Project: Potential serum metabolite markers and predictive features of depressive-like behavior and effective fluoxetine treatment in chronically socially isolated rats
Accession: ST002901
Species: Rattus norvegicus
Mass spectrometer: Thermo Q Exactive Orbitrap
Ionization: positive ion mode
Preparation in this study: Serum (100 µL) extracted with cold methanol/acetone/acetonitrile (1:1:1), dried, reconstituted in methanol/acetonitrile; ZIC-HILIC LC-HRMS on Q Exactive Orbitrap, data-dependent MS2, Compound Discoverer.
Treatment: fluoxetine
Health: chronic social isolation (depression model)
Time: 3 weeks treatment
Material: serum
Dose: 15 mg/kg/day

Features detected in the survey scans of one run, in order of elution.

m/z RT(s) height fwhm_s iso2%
125.015 526 7.3e5 29 -
207.056 526 6.8e5 46 -
69.045 526 4.3e5 16 -
69.070 526 3.0e5 16 -
229.154 526 2.6e5 13 -
168.038 526 2.4e5 46 -
127.012 526 2.3e5 30 -
342.335 526 2.2e5 29 -
220.088 526 2.1e5 43 -
179.062 526 2.0e5 72 -
124.039 526 1.4e5 155 -
222.114 526 1.3e5 46 -
110.521 526 9.2e4 20 -
82.065 529 1.2e6 16 -
783.634 529 1.1e6 13 -
80.049 529 1.1e6 20 -
90.408 529 6.4e5 10 -
827.696 529 5.4e5 13 -
160.133 529 4.0e5 13 -
829.712 529 3.4e5 17 -
781.619 529 2.7e5 13 -
114.091 529 2.3e5 43 -
79.041 529 1.8e5 42 -
131.533 529 1.2e5 29 -
61.029 529 1.2e5 178 -
841.710 529 1.0e5 13 -
729.588 533 1.4e6 13 -
759.634 533 8.0e5 13 -
60.045 536 1.1e6 36 -
72.081 536 4.0e5 13 -
83.063 539 1.1e6 43 -
74.023 539 2.5e5 10 -
90.091 543 5.9e5 17 -
184.064 543 5.4e5 20 -
60.592 543 2.5e5 13 -
120.055 543 1.3e5 68 -
536.370 546 1.5e6 17 -
63.148 546 1.1e6 10 -
136.083 546 7.3e5 13 -
124.999 546 3.5e5 20 -
